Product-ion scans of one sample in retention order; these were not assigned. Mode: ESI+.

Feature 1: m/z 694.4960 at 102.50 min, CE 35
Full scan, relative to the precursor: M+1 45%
below 10% | 607.239; 620.656; 634.211; 636.620; 663.948; 675.616; 676.536
above 30% of base peak | 663.289

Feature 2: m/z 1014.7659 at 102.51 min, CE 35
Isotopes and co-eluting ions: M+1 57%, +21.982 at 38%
above 30% of base peak | 508.881; 684.387; 714.693; 744.569; 764.415; 773.087; 810.386; 812.971; 954.769; 996.863

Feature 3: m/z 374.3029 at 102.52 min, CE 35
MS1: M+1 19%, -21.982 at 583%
below 10% | 115.058; 119.873; 120.990; 171.955; 211.077; 241.246; 294.234; 302.349; 307.267; 318.308; 329.359; 340.147; 346.122; 357.294; 358.263; 359.240
10-30% | 122.111; 315.330; 328.298; 331.002; 332.413
above 30% of base peak | 355.397

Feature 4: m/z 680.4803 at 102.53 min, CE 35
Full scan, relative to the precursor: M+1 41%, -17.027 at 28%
above 30% of base peak | 353.229; 377.378; 433.269; 436.860; 451.231; 453.297; 493.358; 505.405; 517.535; 519.185; 533.217; 549.553; 567.414; 593.488; 607.207; 621.509; 623.373; 631.321; 647.444; 649.603; 662.567; 663.514

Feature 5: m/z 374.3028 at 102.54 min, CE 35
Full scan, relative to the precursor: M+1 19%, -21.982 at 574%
below 10% | 120.861; 132.085; 155.183; 203.127; 255.083; 270.167; 358.139
10-30% | 119.988; 225.250; 241.141; 252.229; 284.096; 313.127; 317.230; 320.054; 346.387
above 30% of base peak | 121.849; 283.125; 314.265; 331.278; 355.362

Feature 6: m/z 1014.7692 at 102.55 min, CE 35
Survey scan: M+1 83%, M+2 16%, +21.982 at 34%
above 30% of base peak | 529.640; 821.854; 831.103; 924.486; 931.411; 952.892; 955.761; 997.186; 997.817

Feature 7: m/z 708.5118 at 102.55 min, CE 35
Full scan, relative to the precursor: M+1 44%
below 10% | 590.460; 622.431; 634.430; 647.728; 648.581; 689.956; 690.628
10-30% | 607.239
above 30% of base peak | 663.354

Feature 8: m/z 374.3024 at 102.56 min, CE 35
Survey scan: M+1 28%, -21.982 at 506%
below 10% | 114.107; 120.085; 137.982; 213.933; 255.016; 324.937; 328.288; 330.332; 331.673; 338.957; 347.407
10-30% | 120.890; 177.842; 257.261; 290.137; 296.369
above 30% of base peak | 355.297; 356.191

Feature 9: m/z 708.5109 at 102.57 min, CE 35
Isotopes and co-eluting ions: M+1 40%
below 10% | 648.202; 650.404; 689.620; 690.472
10-30% | 607.252
above 30% of base peak | 663.305

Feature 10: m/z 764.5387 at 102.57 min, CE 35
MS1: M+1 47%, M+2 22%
10-30% | 393.219; 434.318; 474.481; 517.547; 518.405; 520.514; 574.451; 590.540; 632.532; 653.130; 666.525; 676.511; 690.321; 718.519; 720.615; 747.413
above 30% of base peak | 663.108; 704.474; 706.273; 728.830; 745.599; 746.541

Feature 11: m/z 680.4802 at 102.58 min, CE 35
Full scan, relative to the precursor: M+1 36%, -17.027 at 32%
10-30% | 267.143; 296.358; 446.526; 465.754; 482.236; 492.284; 505.200; 508.470; 615.352; 665.300
above 30% of base peak | 386.376; 436.348; 494.686; 518.708; 548.328; 581.691; 617.660; 622.224; 624.415; 632.691; 663.590; 664.414

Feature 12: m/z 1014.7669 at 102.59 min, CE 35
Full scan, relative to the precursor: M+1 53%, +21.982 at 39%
below 10% | 725.821
10-30% | 295.167; 403.227; 703.670; 739.562; 815.595; 842.264; 843.608; 873.583; 997.765
above 30% of base peak | 326.394; 533.231; 643.646; 658.230; 663.448; 697.934; 730.097; 927.813; 941.521; 955.840

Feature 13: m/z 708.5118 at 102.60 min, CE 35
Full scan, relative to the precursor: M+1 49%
below 10% | 634.379; 648.530; 690.618
10-30% | 607.345
above 30% of base peak | 663.283

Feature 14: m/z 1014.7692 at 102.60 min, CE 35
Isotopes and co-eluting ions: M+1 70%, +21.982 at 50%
10-30% | 425.440; 510.473; 515.156; 541.124; 731.528; 927.464; 941.254
above 30% of base peak | 392.420; 745.222; 771.675; 773.960; 813.809; 913.801; 942.066; 955.533; 957.917; 999.937; 1009.662

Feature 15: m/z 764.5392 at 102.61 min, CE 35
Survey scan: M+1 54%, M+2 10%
10-30% | 447.715; 486.930; 490.524; 504.990; 550.391; 592.230; 662.497; 668.346; 675.704; 676.378; 715.004; 715.921; 719.470; 722.133; 728.330; 729.322; 747.324
above 30% of base peak | 576.350; 591.597; 704.608; 706.493; 746.341

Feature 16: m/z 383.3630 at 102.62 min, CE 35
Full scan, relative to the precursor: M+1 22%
below 10% | 253.131; 295.183; 309.161; 323.138; 325.187; 328.119; 351.098; 365.412
above 30% of base peak | 327.143

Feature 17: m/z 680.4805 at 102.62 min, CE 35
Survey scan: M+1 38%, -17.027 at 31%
10-30% | 365.831; 394.328; 442.060; 466.321; 476.489; 492.390; 494.337; 495.426; 510.240; 534.722; 564.789; 594.600; 608.384; 627.591; 636.508; 665.809
above 30% of base peak | 397.361; 580.326; 604.731; 622.313; 663.472; 664.432

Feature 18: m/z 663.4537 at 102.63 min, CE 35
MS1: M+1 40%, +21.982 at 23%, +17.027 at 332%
below 10% | 309.349; 334.393; 464.690; 495.317; 496.383; 590.669; 601.971; 603.152; 604.599; 605.478
10-30% | 551.219; 607.448
above 30% of base peak | 552.292; 608.420; 646.580

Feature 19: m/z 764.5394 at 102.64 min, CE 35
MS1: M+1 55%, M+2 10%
10-30% | 387.380; 500.236; 529.569; 576.296; 605.752; 634.231; 660.641; 663.609; 664.364; 665.126; 686.625; 702.579; 705.494; 706.540; 733.533; 735.869; 745.845; 747.553
above 30% of base peak | 562.434; 704.554; 715.456; 746.595

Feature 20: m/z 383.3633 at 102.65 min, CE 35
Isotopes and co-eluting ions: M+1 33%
below 10% | 181.018; 237.237; 253.194; 309.319; 325.142; 328.189; 337.155; 365.241
above 30% of base peak | 327.112

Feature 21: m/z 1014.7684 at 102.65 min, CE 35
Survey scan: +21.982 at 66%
below 10% | 515.501
10-30% | 555.228; 586.888; 741.687; 761.505; 841.787; 874.073; 883.899; 927.385; 958.467; 998.892
above 30% of base peak | 573.282; 669.689; 771.913; 857.990; 869.465; 885.187; 909.553; 956.037; 997.833; 1007.917

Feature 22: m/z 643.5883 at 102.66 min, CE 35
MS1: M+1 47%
10-30% | 295.248; 311.126; 331.148; 341.069; 351.139; 415.212; 425.309; 437.037; 439.313; 483.334; 523.399; 581.636; 583.815; 626.531
above 30% of base peak | 511.328; 555.527; 569.282; 583.201; 585.564; 597.496; 599.432; 625.427

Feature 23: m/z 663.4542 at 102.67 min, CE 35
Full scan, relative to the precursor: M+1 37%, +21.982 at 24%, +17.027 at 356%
below 10% | 334.206; 348.659; 464.658; 494.325; 496.370; 516.313; 587.705; 603.794; 604.649; 605.600; 628.792; 633.345; 645.547
10-30% | 551.309; 607.475
above 30% of base peak | 552.356; 608.336; 646.715

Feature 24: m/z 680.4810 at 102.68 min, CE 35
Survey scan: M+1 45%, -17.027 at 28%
10-30% | 267.132; 296.308; 365.170; 379.263; 393.307; 412.476; 421.266; 465.520; 508.306; 519.161; 531.114; 549.536; 552.565; 570.258; 575.668; 594.412; 609.651; 622.537; 647.755; 650.494; 663.294
above 30% of base peak | 664.513

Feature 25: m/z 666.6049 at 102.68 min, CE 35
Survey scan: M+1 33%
below 10% | 311.255; 334.281; 336.378; 410.195; 436.334; 447.234; 474.338; 534.650; 562.680; 581.388; 592.765; 622.445; 639.657; 649.575
10-30% | 553.845; 578.415; 606.381; 608.337; 609.341; 610.437
above 30% of base peak | 647.565; 648.654

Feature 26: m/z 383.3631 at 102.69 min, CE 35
below 10% | 251.221; 253.194; 265.262; 277.201; 323.294; 325.245; 328.247; 337.196; 365.252
above 30% of base peak | 327.086

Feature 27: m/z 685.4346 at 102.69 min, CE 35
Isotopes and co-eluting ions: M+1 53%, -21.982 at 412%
10-30% | 309.262; 369.450; 379.450; 381.244; 439.142; 465.116; 513.524; 555.303; 581.536; 597.290; 599.372; 624.173; 626.394; 635.211; 639.694; 653.278
above 30% of base peak | 611.164; 625.478; 627.449; 641.478; 666.466; 667.472

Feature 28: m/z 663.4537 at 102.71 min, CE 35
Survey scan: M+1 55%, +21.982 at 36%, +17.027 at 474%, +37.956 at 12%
below 10% | 334.348; 488.566; 495.131; 496.263; 520.596; 551.248; 562.758; 602.618; 604.501; 605.574
10-30% | 607.419; 645.961
above 30% of base peak | 552.268; 608.296; 646.653

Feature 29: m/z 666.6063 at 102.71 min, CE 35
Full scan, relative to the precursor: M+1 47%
below 10% | 283.300; 326.288; 365.911; 387.888; 394.295; 407.307; 408.392; 536.175; 552.253; 592.366; 606.259; 607.417; 632.649; 646.659
10-30% | 311.027; 554.326; 578.392; 608.861; 609.922; 647.573
above 30% of base peak | 610.537; 648.538

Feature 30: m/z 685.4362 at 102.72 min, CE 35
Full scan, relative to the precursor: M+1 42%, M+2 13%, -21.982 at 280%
10-30% | 277.179; 355.218; 367.133; 379.461; 381.112; 495.829; 527.568; 539.374; 563.492; 585.704; 597.801; 617.144; 623.462; 624.967; 625.617; 635.011; 649.397; 666.140
above 30% of base peak | 597.147; 627.573; 666.784; 667.573

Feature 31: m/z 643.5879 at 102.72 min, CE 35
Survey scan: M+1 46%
10-30% | 279.175; 383.325; 393.301; 411.090; 439.382; 441.327; 455.360; 457.323; 481.185; 511.457; 513.224; 569.430; 571.617; 581.524; 597.587; 599.420; 609.188; 626.434
above 30% of base peak | 555.434; 583.484; 585.407; 625.470

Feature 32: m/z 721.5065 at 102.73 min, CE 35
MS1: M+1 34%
10-30% | 251.165; 277.250; 333.334; 351.277; 441.394; 449.382; 477.240; 489.397; 503.573; 517.506; 605.297; 617.453; 671.419
above 30% of base peak | 519.366; 549.423; 591.235; 633.330; 647.508; 661.549; 675.385; 702.524; 703.657

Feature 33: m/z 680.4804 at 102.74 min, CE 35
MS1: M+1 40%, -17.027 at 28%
below 10% | 310.931; 367.163; 550.263; 576.580; 592.406; 630.700; 631.309
10-30% | 378.353; 392.445; 462.360; 505.186; 512.207; 535.237; 590.597; 608.383; 635.966; 661.694; 663.795
above 30% of base peak | 605.988; 620.422; 624.361; 662.387

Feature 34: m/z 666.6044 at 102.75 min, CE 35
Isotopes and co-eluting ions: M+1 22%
below 10% | 491.341; 562.598; 649.448
10-30% | 311.331; 336.193; 349.346; 377.321; 380.943; 383.065; 481.132; 517.707; 554.276; 560.404; 592.044; 606.386; 608.280; 630.928
above 30% of base peak | 553.383; 609.668; 610.438; 647.954; 648.569

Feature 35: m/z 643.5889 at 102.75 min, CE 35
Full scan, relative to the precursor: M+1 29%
below 10% | 469.277
10-30% | 335.154; 336.919; 369.292; 381.322; 397.346; 411.277; 415.340; 455.150; 483.282; 495.486; 497.390; 499.295; 543.348; 554.732; 581.624; 599.509; 626.573
above 30% of base peak | 555.540; 583.333; 585.734; 625.472

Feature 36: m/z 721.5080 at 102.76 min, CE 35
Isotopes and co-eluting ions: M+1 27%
10-30% | 353.206; 367.168; 419.132; 435.483; 461.337; 489.295; 491.328; 519.409; 521.485; 533.561; 573.463; 575.429; 619.144; 633.625; 647.467; 659.790; 663.594; 702.366; 702.977
above 30% of base peak | 591.417; 661.467; 703.633

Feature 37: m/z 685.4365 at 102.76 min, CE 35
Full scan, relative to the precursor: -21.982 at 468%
below 10% | 323.179; 355.140; 479.330; 483.312
10-30% | 351.069; 430.175; 435.379; 481.376; 513.000; 537.646; 547.214; 553.350; 581.569; 585.391; 611.357; 623.716; 625.080; 641.458; 657.527
above 30% of base peak | 627.523; 666.323; 667.581

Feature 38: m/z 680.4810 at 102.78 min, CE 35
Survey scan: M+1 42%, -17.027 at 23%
10-30% | 393.166; 407.381; 408.094; 448.227; 508.368; 520.466; 549.754; 563.687; 568.517; 592.171; 605.643; 606.500; 608.503; 622.520; 623.581; 624.454; 631.126; 636.485; 663.500
above 30% of base peak | 620.324; 661.722; 662.450

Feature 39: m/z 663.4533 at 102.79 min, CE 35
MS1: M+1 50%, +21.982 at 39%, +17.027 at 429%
below 10% | 435.212; 495.341; 589.345; 603.455; 605.648; 607.959; 644.634; 645.513
above 30% of base peak | 551.265; 607.274

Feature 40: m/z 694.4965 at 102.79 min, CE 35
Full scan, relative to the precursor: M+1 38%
below 10% | 391.387; 405.374; 451.211; 463.450; 465.272; 507.435; 521.438; 523.223; 537.502; 551.498; 563.430; 607.336; 621.489; 633.519; 637.390; 645.242; 649.384; 676.830; 677.510
10-30% | 635.331
above 30% of base peak | 663.706; 664.497

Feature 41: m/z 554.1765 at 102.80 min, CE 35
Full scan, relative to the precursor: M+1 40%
10-30% | 267.046; 325.195; 353.001; 379.060; 381.275; 395.264; 405.287; 421.350; 423.273; 451.249; 479.259; 491.350; 494.548; 495.403; 496.352; 497.369; 508.375; 517.455; 522.296
above 30% of base peak | 493.463; 535.339; 536.235

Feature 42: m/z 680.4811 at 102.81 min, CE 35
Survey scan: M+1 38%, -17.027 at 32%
10-30% | 424.177; 433.526; 452.285; 492.509; 508.558; 545.358; 555.277; 568.237; 574.276; 606.287; 608.482; 612.687; 616.574; 620.796; 631.522; 634.511; 644.504
above 30% of base peak | 592.170; 620.183; 622.572; 624.210; 662.428

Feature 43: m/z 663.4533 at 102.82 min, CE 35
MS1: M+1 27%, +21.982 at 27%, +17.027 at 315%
below 10% | 366.256; 477.399; 495.424; 533.233; 549.299; 557.473; 563.387; 575.560; 589.510; 601.648; 603.018; 603.629; 605.520; 619.585; 644.679; 645.617
above 30% of base peak | 551.347; 607.339

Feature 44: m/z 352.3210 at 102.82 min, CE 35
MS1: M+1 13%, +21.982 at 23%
below 10% | 181.163; 205.211; 264.269; 276.229; 294.290; 299.191; 310.280
10-30% | 334.324
above 30% of base peak | 335.384

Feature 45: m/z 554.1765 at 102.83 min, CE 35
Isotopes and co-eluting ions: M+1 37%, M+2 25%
10-30% | 236.817; 323.150; 325.135; 347.239; 379.405; 409.166; 421.358; 422.398; 423.334; 437.279; 479.326; 481.282; 491.087; 522.667
above 30% of base peak | 365.385; 451.313; 465.253; 493.337; 495.253; 517.253; 535.357; 536.338

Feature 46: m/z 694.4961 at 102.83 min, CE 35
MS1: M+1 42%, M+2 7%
below 10% | 379.192; 391.413; 419.145; 435.295; 445.312; 451.335; 463.358; 519.424; 521.023; 523.401; 563.319; 575.318; 605.391; 607.432; 608.518; 621.401; 645.483; 659.239; 677.583
10-30% | 635.453
above 30% of base peak | 663.681; 664.525

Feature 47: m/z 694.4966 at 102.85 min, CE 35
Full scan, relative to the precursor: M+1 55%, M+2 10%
below 10% | 448.298; 522.255; 607.294; 618.293; 633.604; 634.572; 658.594; 676.694
above 30% of base peak | 663.338

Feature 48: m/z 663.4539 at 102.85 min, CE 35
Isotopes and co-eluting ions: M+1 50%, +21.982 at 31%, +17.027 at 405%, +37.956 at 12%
below 10% | 477.414; 491.495; 495.161; 547.219; 575.323; 589.319; 601.658; 603.219; 605.407; 617.456; 644.635; 645.553
above 30% of base peak | 551.333; 607.338

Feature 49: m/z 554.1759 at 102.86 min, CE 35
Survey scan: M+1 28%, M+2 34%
10-30% | 267.212; 307.199; 321.093; 323.019; 351.102; 361.165; 363.258; 365.279; 393.463; 405.243; 407.493; 449.419; 495.364; 505.192; 521.432
above 30% of base peak | 423.127; 451.531; 465.295; 493.496; 517.545; 535.423; 536.481

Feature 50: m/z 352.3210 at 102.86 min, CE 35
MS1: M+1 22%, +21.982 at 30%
below 10% | 137.054; 181.154; 204.820; 206.054; 208.863; 212.169; 264.108; 265.232; 281.285; 290.363; 291.958; 294.200; 317.212; 325.392
10-30% | 334.304
above 30% of base peak | 335.356

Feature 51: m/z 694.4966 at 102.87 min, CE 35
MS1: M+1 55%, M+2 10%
below 10% | 379.017; 423.354; 449.276; 451.415; 463.402; 489.363; 507.202; 509.447; 523.364; 563.354; 565.312; 608.497; 617.324; 621.471; 633.670; 637.677; 645.474; 651.419
10-30% | 635.404; 677.393
above 30% of base peak | 663.655; 664.501

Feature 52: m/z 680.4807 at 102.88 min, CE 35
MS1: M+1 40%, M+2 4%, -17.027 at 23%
10-30% | 325.273; 343.111; 351.288; 393.286; 563.256; 591.439; 593.380; 613.710; 618.109; 619.156; 623.529
above 30% of base peak | 293.198; 391.345; 437.244; 493.386; 551.291; 607.282; 621.469; 631.538; 645.511; 662.767; 663.588

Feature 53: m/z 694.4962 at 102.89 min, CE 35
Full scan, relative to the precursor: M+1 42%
below 10% | 520.521; 606.761; 607.423; 613.514; 634.083; 662.684; 675.761; 676.626
above 30% of base peak | 663.407

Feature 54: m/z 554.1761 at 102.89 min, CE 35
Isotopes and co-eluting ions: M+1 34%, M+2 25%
10-30% | 251.238; 279.136; 295.204; 335.310; 351.222; 365.244; 366.914; 383.364; 407.360; 423.128; 467.296; 473.415; 481.572; 491.287; 509.020; 511.400; 519.427; 523.313; 536.168
above 30% of base peak | 495.296; 505.333; 537.177

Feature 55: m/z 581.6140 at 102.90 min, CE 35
10-30% | 307.189; 335.264; 337.275; 353.161; 405.424; 407.281; 435.340; 463.253; 467.466; 477.272; 535.355; 545.346; 564.583
above 30% of base peak | 393.243; 409.249; 423.273; 451.238; 493.417; 507.276; 521.303; 523.352; 563.401

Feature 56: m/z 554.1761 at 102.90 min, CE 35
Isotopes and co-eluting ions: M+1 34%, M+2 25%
10-30% | 265.195; 281.248; 295.168; 307.265; 349.318; 365.136; 369.346; 425.464; 441.051; 469.278; 497.331; 510.282
above 30% of base peak | 309.204; 367.237; 383.294; 397.395; 423.114; 467.365; 495.342; 496.259; 537.388; 538.345

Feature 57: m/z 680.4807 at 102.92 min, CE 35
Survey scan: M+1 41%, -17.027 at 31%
10-30% | 265.259; 321.179; 335.272; 435.204; 475.029; 479.408; 491.257; 493.458; 495.321; 548.749; 549.539; 551.078; 565.411; 569.309; 577.527; 593.413; 607.485; 651.460
above 30% of base peak | 621.236; 623.326; 631.562; 663.392

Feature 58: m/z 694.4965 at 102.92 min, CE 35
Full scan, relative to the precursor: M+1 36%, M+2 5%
below 10% | 604.725; 606.826; 607.463; 621.779; 632.001; 634.472; 635.610; 645.404; 648.574; 662.771; 675.469; 676.608
above 30% of base peak | 663.435

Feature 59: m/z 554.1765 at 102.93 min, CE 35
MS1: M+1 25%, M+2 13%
10-30% | 325.185; 351.168; 354.421; 365.074; 367.236; 383.239; 395.133; 409.298; 425.337; 467.319; 480.804; 491.339; 493.322; 497.406; 519.241
above 30% of base peak | 423.367; 494.363; 495.431; 505.320; 523.381; 536.442; 537.253

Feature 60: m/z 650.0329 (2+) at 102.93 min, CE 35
10-30% | 363.231; 391.303; 403.194; 419.087; 463.293; 475.488; 491.394; 501.457; 519.223; 529.500; 545.359; 577.346; 592.457
above 30% of base peak | 461.314; 561.372; 575.317; 589.459; 591.458; 593.451; 603.721; 631.468; 632.539

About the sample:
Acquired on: LTQ-FT (Thermo Fisher Scientific)
Sample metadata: blank injection
Data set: LC-MS analysis of parsley
